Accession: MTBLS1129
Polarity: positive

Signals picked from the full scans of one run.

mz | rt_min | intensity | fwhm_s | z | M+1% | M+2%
706.581 | 7.83 | 3.0e3 | 2 | - | - | -
437.195 | 7.83 | 4.4e3 | 37 | - | - | -
580.334 | 7.83 | 4.3e3 | 4 | - | - | -
538.485 | 7.83 | 3.4e3 | 3 | - | - | -
518.362 | 7.84 | 4.0e3 | 5 | 1 | 28 | -
395.350 | 7.84 | 3.7e3 | 4 | 1 | 32 | -
537.348 | 7.84 | 2.1e4 | 4 | - | - | -
512.500 | 7.84 | 1.8e4 | 3 | 1 | 32 | -
363.183 | 7.85 | 1.8e4 | 3 | 1 | 22 | 40
600.398 | 7.85 | 1.4e4 | 3 | 1 | 31 | 9
351.226 | 7.85 | 5.8e3 | 3 | 1 | 20 | -
345.209 | 7.85 | 3.3e3 | 3 | - | - | -
166.104 | 7.85 | 3.2e3 | 2 | - | - | -
366.188 | 7.86 | 3.1e3 | 3 | - | - | -
573.436 | 7.86 | 2.8e3 | 3 | - | - | -
236.073 | 7.87 | 3.5e3 | 8 | - | - | -
666.483 | 7.87 | 4.4e3 | 3 | - | - | -
559.130 | 7.88 | 1.7e4 | 3 | 1 | 44 | 31
371.099 | 7.88 | 1.1e4 | 3 | 1 | 37 | -
355.069 | 7.88 | 8.4e3 | 3 | 1 | 33 | -
539.346 | 7.88 | 8.1e3 | 4 | 1 | 29 | -
678.506 | 7.88 | 2.5e3 | 4 | 1 | 41 | -
539.493 | 7.88 | 2.7e3 | 4 | - | - | -
337.104 | 7.89 | 3.1e3 | 24 | - | - | -
706.588 | 7.89 | 2.8e3 | 11 | - | - | -
813.674 | 7.89 | 2.7e3 | 2 | - | - | -
69.994 | 7.89 | 2.7e3 | 25 | - | - | -
165.990 | 7.89 | 7.2e3 | 83 | - | - | -
229.142 | 7.89 | 5.3e3 | 9 | - | - | -
863.507 | 7.89 | 2.6e3 | 29 | - | - | -
140.996 | 7.90 | 1.1e4 | 34 | - | - | -
91.505 | 7.90 | 1.0e4 | 26 | - | - | -
460.272 | 7.90 | 2.8e3 | 21 | - | - | -
515.357 | 7.90 | 2.5e3 | 36 | - | - | -
142.988 | 7.90 | 4.8e3 | 26 | - | - | -
247.167 | 7.91 | 3.6e3 | 15 | - | - | -
145.954 | 7.91 | 3.1e3 | 26 | - | - | -
913.524 | 7.92 | 4.9e3 | 24 | - | - | -
284.913 | 7.92 | 2.3e3 | 4 | - | - | -
217.107 | 7.92 | 6.2e3 | 3 | - | - | -
229.139 | 7.92 | 5.5e3 | 7 | - | - | -
111.020 | 7.92 | 4.6e3 | 30 | - | - | -
516.387 | 7.92 | 3.7e3 | 2 | - | - | -
167.985 | 7.92 | 3.0e3 | 5 | - | - | -
143.959 | 7.93 | 7.9e3 | 25 | - | - | -
284.910 | 7.93 | 2.6e3 | 6 | - | - | -
282.281 | 7.93 | 2.4e3 | 4 | - | - | -
98.961 | 7.93 | 1.2e4 | 26 | 1 | 10 | -
565.360 | 7.93 | 5.9e3 | 3 | 1 | 32 | -
565.365 | 7.94 | 6.1e3 | 3 | 1 | 30 | -
825.479 | 7.94 | 3.1e3 | 32 | - | - | -
622.444 | 7.94 | 2.3e3 | 18 | - | - | -
99.513 | 7.95 | 8.8e3 | 24 | - | - | -
167.989 | 7.95 | 3.1e3 | 34 | - | - | -
189.113 | 7.95 | 2.9e3 | 57 | - | - | -
865.516 | 7.95 | 2.8e3 | 19 | 1 | 76 | -
186.981 | 7.95 | 5.5e3 | 25 | - | - | -
713.497 | 7.95 | 4.2e3 | 10 | 1 | 48 | 23
328.319 | 7.95 | 4.0e3 | 3 | - | - | -
883.501 | 7.95 | 2.5e3 | 27 | 1 | 30 | -
329.272 | 7.96 | 4.2e3 | 12 | - | - | -
893.556 | 7.96 | 3.8e3 | 33 | - | - | -
824.555 | 7.96 | 3.8e3 | 12 | - | - | -
799.542 | 7.96 | 3.3e3 | 20 | - | - | -
626.402 | 7.96 | 2.9e3 | 3 | - | - | -
384.309 | 7.96 | 2.9e3 | 13 | - | - | -
125.085 | 7.97 | 1.1e4 | 19 | - | - | -
428.335 | 7.97 | 7.0e3 | 13 | 1 | 28 | -
217.104 | 7.97 | 5.7e3 | 3 | - | - | -
147.930 | 7.97 | 4.4e3 | 19 | - | - | -
882.491 | 7.97 | 3.4e3 | 31 | - | - | -
184.986 | 7.98 | 1.4e4 | 25 | - | - | -
322.346 | 7.98 | 3.6e3 | 4 | 1 | 26 | -
797.446 | 7.98 | 2.7e3 | 3 | - | - | -
699.530 | 7.98 | 7.2e3 | 13 | - | - | -
494.590 | 7.98 | 6.3e3 | 3 | - | - | -
472.363 | 7.98 | 5.8e3 | 13 | - | - | -
166.105 | 7.98 | 4.3e3 | 6 | - | - | -
473.297 | 7.98 | 3.7e3 | 2 | - | - | -
604.436 | 7.98 | 3.3e3 | 11 | 1 | 46 | -
163.098 | 7.98 | 2.7e3 | 113 | - | - | -
538.330 | 7.99 | 1.6e4 | 3 | 1 | 22 | -
700.453 | 7.99 | 3.2e3 | 2 | - | - | -
678.479 | 7.99 | 3.2e3 | 4 | 1 | 44 | -
638.447 | 7.99 | 3.2e3 | 8 | - | - | -
229.142 | 8.00 | 5.9e3 | 10 | - | - | -
445.336 | 8.00 | 4.0e3 | 61 | - | - | -
332.335 | 8.01 | 1.3e4 | 1 | - | - | -
280.099 | 8.01 | 8.3e3 | 8 | - | - | -
666.475 | 8.01 | 4.8e3 | 20 | - | - | -
433.269 | 8.01 | 3.3e3 | 17 | - | - | -
364.262 | 8.01 | 3.0e3 | 25 | - | - | -
790.562 | 8.02 | 1.8e4 | 24 | 1 | 36 | -
542.358 | 8.02 | 1.5e4 | 4 | 1 | 24 | -
496.375 | 8.02 | 1.2e4 | 3 | - | - | -
333.278 | 8.02 | 1.1e4 | 3 | 1 | 26 | -
760.866 | 8.02 | 9.0e3 | 20 | - | - | -
389.197 | 8.02 | 7.6e3 | 3 | 1 | 25 | 33
377.242 | 8.02 | 6.6e3 | 3 | - | - | -
794.589 | 8.02 | 6.1e3 | 8 | - | - | -
171.150 | 8.02 | 4.2e3 | 5 | - | - | -
867.541 | 8.02 | 1.3e4 | 34 | - | - | -
792.580 | 8.02 | 9.2e3 | 17 | - | - | -
518.355 | 8.02 | 5.4e3 | 7 | 1 | 21 | -
772.609 | 8.02 | 4.7e3 | 35 | - | - | -
383.277 | 8.02 | 4.0e3 | 10 | - | - | -
638.454 | 8.02 | 3.5e3 | 5 | - | - | -
745.593 | 8.02 | 3.5e3 | 36 | - | - | -
718.572 | 8.02 | 3.3e3 | 28 | - | - | -
763.602 | 8.02 | 2.9e3 | 49 | - | - | -
735.584 | 8.02 | 2.7e3 | 44 | - | - | -
564.337 | 8.02 | 2.5e3 | 3 | - | - | -
774.542 | 8.03 | 8.4e3 | 39 | - | - | -
422.302 | 8.03 | 4.0e3 | 5 | 1 | 19 | -
497.389 | 8.03 | 2.8e3 | 6 | - | - | -
194.154 | 8.03 | 1.4e4 | 112 | - | - | -
578.416 | 8.03 | 3.1e3 | 18 | - | - | -
280.095 | 8.04 | 3.6e3 | 6 | - | - | -
282.277 | 8.04 | 2.5e3 | 5 | - | - | -
271.158 | 8.04 | 2.3e3 | 9 | - | - | -
421.272 | 8.04 | 2.3e3 | 3 | - | - | -
229.139 | 8.04 | 4.9e3 | 3 | - | - | -
236.070 | 8.04 | 3.6e3 | 2 | - | - | -
133.064 | 8.05 | 2.9e3 | 62 | - | - | -
536.406 | 8.06 | 1.1e4 | 8 | - | - | -
217.107 | 8.06 | 5.7e3 | 5 | - | - | -
559.386 | 8.06 | 2.9e3 | 14 | - | - | -
184.073 | 8.07 | 1.6e4 | 44 | - | - | -
540.534 | 8.07 | 1.5e4 | 3 | 1 | 34 | -
558.388 | 8.07 | 4.3e3 | 8 | - | - | -
466.535 | 8.07 | 2.5e3 | 4 | 1 | 33 | -
564.438 | 8.08 | 1.9e4 | 4 | 1 | 26 | 6
565.438 | 8.08 | 5.3e3 | 4 | 1 | 22 | -
728.579 | 8.08 | 2.7e3 | 3 | - | - | -
586.419 | 8.09 | 1.1e4 | 8 | 1 | 29 | 9
461.265 | 8.09 | 3.9e3 | 15 | 1 | 25 | -
865.512 | 8.09 | 2.3e3 | 9 | - | - | -
395.219 | 8.09 | 1.9e4 | 3 | 1 | 20 | 38
868.543 | 8.09 | 6.0e3 | 35 | - | - | -
473.264 | 8.09 | 4.4e3 | 12 | 1 | 25 | -
706.588 | 8.09 | 2.6e3 | 5 | - | - | -
796.623 | 8.10 | 2.5e3 | 22 | - | - | -
199.188 | 8.11 | 7.0e3 | 108 | - | - | -
357.137 | 8.11 | 6.6e3 | 81 | - | - | -
577.276 | 8.11 | 2.4e3 | 4 | 1 | 41 | -
218.151 | 8.13 | 2.7e3 | 29 | - | - | -
546.394 | 8.13 | 3.7e3 | 3 | 1 | 31 | -
625.391 | 8.14 | 1.8e4 | 11 | 1 | 31 | 9
538.342 | 8.14 | 8.9e3 | 9 | - | - | -
838.557 | 8.14 | 7.7e3 | 7 | 1 | 33 | -
739.515 | 8.14 | 3.9e3 | 8 | - | - | -
483.245 | 8.14 | 3.4e3 | 3 | - | - | -
638.453 | 8.14 | 2.9e3 | 5 | 1 | 35 | -
896.531 | 8.14 | 2.7e3 | 6 | - | - | -
509.285 | 8.14 | 2.7e3 | 10 | - | - | -
553.314 | 8.14 | 2.5e3 | 9 | 1 | 30 | -
877.573 | 8.14 | 2.4e3 | 7 | 1 | 56 | -
327.225 | 8.14 | 2.4e3 | 3 | - | - | -
814.564 | 8.15 | 1.9e4 | 3 | 1 | 24 | -
798.539 | 8.15 | 1.7e4 | 20 | - | - | -
754.534 | 8.15 | 1.7e4 | 3 | 1 | 27 | -
788.554 | 8.15 | 1.6e4 | 2 | - | - | -
771.499 | 8.15 | 1.5e4 | 7 | - | - | -
380.209 | 8.15 | 1.4e4 | 4 | 1 | 24 | 36
740.526 | 8.15 | 1.4e4 | 4 | - | - | -
808.873 | 8.15 | 1.4e4 | 3 | - | - | -
794.587 | 8.15 | 1.4e4 | 3 | 1 | 25 | -
802.536 | 8.15 | 1.3e4 | 3 | - | - | -
741.530 | 8.15 | 1.2e4 | 7 | 1 | 45 | -
725.830 | 8.15 | 1.2e4 | 2 | - | - | -
413.265 | 8.15 | 1.1e4 | 12 | 1 | 23 | -
898.552 | 8.15 | 1.0e4 | 4 | 1 | 40 | 14
816.581 | 8.15 | 1.0e4 | 3 | - | - | -
783.074 | 8.15 | 1.0e4 | 2 | - | - | -
339.183 | 8.15 | 1.0e4 | 4 | 1 | 21 | 37
666.481 | 8.15 | 8.8e3 | 4 | 1 | 36 | -
796.514 | 8.15 | 8.4e3 | 32 | 1 | 40 | -
876.570 | 8.15 | 6.6e3 | 4 | 1 | 37 | 20
818.597 | 8.15 | 5.7e3 | 5 | - | - | -
764.541 | 8.15 | 5.3e3 | 14 | - | - | -
824.555 | 8.15 | 4.6e3 | 9 | - | - | -
495.246 | 8.15 | 3.3e3 | 3 | - | - | -
840.575 | 8.15 | 3.3e3 | 4 | - | - | -
378.211 | 8.15 | 3.2e3 | 5 | - | - | -
599.501 | 8.15 | 3.1e3 | 22 | 1 | 56 | -
721.471 | 8.15 | 2.7e3 | 4 | - | - | -
723.814 | 8.15 | 2.7e3 | 2 | - | - | -
780.834 | 8.15 | 2.4e3 | 2 | - | - | -
804.839 | 8.15 | 1.9e4 | 2 | - | - | -
265.253 | 8.15 | 1.6e4 | 4 | - | - | -
830.855 | 8.15 | 1.2e4 | 2 | - | - | -
820.523 | 8.15 | 1.1e4 | 20 | 1 | 43 | 30
846.535 | 8.15 | 1.0e4 | 6 | 1 | 39 | 59
745.480 | 8.15 | 8.2e3 | 4 | - | - | -
301.076 | 8.15 | 6.4e3 | 12 | 1 | 21 | -
915.541 | 8.15 | 5.9e3 | 12 | 1 | 44 | -
713.445 | 8.15 | 4.5e3 | 11 | - | - | -
803.516 | 8.15 | 2.7e3 | 3 | - | - | -
457.398 | 8.15 | 2.4e3 | 12 | - | - | -
597.339 | 8.15 | 2.4e3 | 9 | 1 | 35 | -
